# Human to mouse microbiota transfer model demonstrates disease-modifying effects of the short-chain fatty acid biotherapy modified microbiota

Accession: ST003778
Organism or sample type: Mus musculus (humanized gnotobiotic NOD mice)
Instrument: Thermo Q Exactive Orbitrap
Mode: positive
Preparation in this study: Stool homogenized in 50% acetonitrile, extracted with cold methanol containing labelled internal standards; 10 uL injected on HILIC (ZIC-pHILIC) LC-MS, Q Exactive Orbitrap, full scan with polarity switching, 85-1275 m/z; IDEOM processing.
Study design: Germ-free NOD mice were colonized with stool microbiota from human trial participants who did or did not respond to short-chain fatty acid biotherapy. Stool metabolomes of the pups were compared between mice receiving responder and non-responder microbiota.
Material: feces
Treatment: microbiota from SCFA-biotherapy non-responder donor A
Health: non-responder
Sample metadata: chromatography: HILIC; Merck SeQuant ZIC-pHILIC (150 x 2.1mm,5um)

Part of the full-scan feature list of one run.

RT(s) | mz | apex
731 | 432.150 | 1.2e6
731 | 421.183 | 1.2e6
731 | 211.145 | 1.2e6
731 | 195.025 | 1.1e6
731 | 385.161 | 1.1e6
731 | 346.209 | 1.1e6
731 | 167.092 | 1.0e6
732 | 131.090 | 3.5e6
732 | 317.171 | 1.1e6
733 | 196.061 | 4.6e6
733 | 287.160 | 2.4e6
733 | 317.085 | 1.8e6
733 | 325.101 | 1.7e6
733 | 345.225 | 1.6e6
733 | 341.147 | 1.4e6
734 | 255.097 | 2.0e6
734 | 352.151 | 1.3e6
735 | 280.105 | 5.2e6
735 | 224.113 | 4.9e6
735 | 497.758 | 3.4e6
735 | 411.057 | 3.2e6
735 | 399.179 | 2.5e6
735 | 276.108 | 2.0e6
735 | 508.749 | 1.4e6
735 | 402.246 | 1.2e6
735 | 228.033 | 1.2e6
735 | 285.157 | 1.1e6
735 | 360.165 | 4.9e6
735 | 203.103 | 4.1e6
735 | 318.081 | 3.8e6
735 | 304.152 | 2.6e6
735 | 247.080 | 1.9e6
735 | 225.074 | 1.6e6
735 | 396.151 | 1.3e6
735 | 351.251 | 1.0e6
736 | 203.140 | 3.5e6
736 | 271.141 | 2.6e6
736 | 388.256 | 2.2e6
736 | 394.197 | 1.1e6
736 | 385.040 | 1.1e6
737 | 289.153 | 5.1e6
737 | 204.124 | 4.5e6
737 | 371.194 | 3.3e6
737 | 200.092 | 1.9e6
737 | 332.171 | 1.8e6
737 | 339.117 | 1.6e6
737 | 147.077 | 1.1e6
737 | 194.632 | 1.1e6
738 | 339.154 | 3.5e6
738 | 286.142 | 2.2e6
738 | 194.103 | 1.4e6
738 | 310.130 | 1.4e6
739 | 254.150 | 3.1e6
739 | 349.112 | 1.7e6
739 | 291.119 | 1.7e6
739 | 397.136 | 1.5e6
739 | 316.152 | 1.2e6
739 | 493.173 | 1.1e6
740 | 241.130 | 4.3e6
741 | 291.155 | 3.0e6
741 | 340.162 | 2.6e6
742 | 257.113 | 2.9e6
742 | 383.043 | 1.6e6
742 | 358.049 | 1.1e6
742 | 246.123 | 1.0e6
743 | 288.190 | 4.3e6
743 | 222.077 | 1.1e6
744 | 409.182 | 4.9e6
744 | 282.120 | 2.2e6
744 | 413.155 | 2.2e6
744 | 605.180 | 1.7e6
745 | 292.103 | 5.0e6
745 | 357.179 | 4.1e6
745 | 240.108 | 3.2e6
745 | 284.125 | 1.5e6
745 | 218.124 | 1.3e6
745 | 219.117 | 3.5e6
745 | 371.144 | 2.6e6
745 | 399.175 | 2.2e6
745 | 262.093 | 2.1e6
745 | 193.090 | 2.1e6
745 | 402.150 | 1.7e6
745 | 279.118 | 1.4e6
745 | 160.061 | 1.1e6
745 | 309.108 | 1.1e6
745 | 301.102 | 1.0e6
746 | 216.124 | 5.1e6
746 | 299.122 | 4.1e6
746 | 247.140 | 2.3e6
746 | 224.129 | 1.8e6
746 | 275.160 | 1.5e6
746 | 248.150 | 1.2e6
746 | 231.085 | 1.2e6
746 | 263.124 | 1.2e6
746 | 356.135 | 1.1e6
746 | 176.598 | 1.0e6
747 | 234.134 | 3.2e6
747 | 411.138 | 1.3e6
747 | 360.128 | 1.0e6
748 | 345.164 | 4.0e6
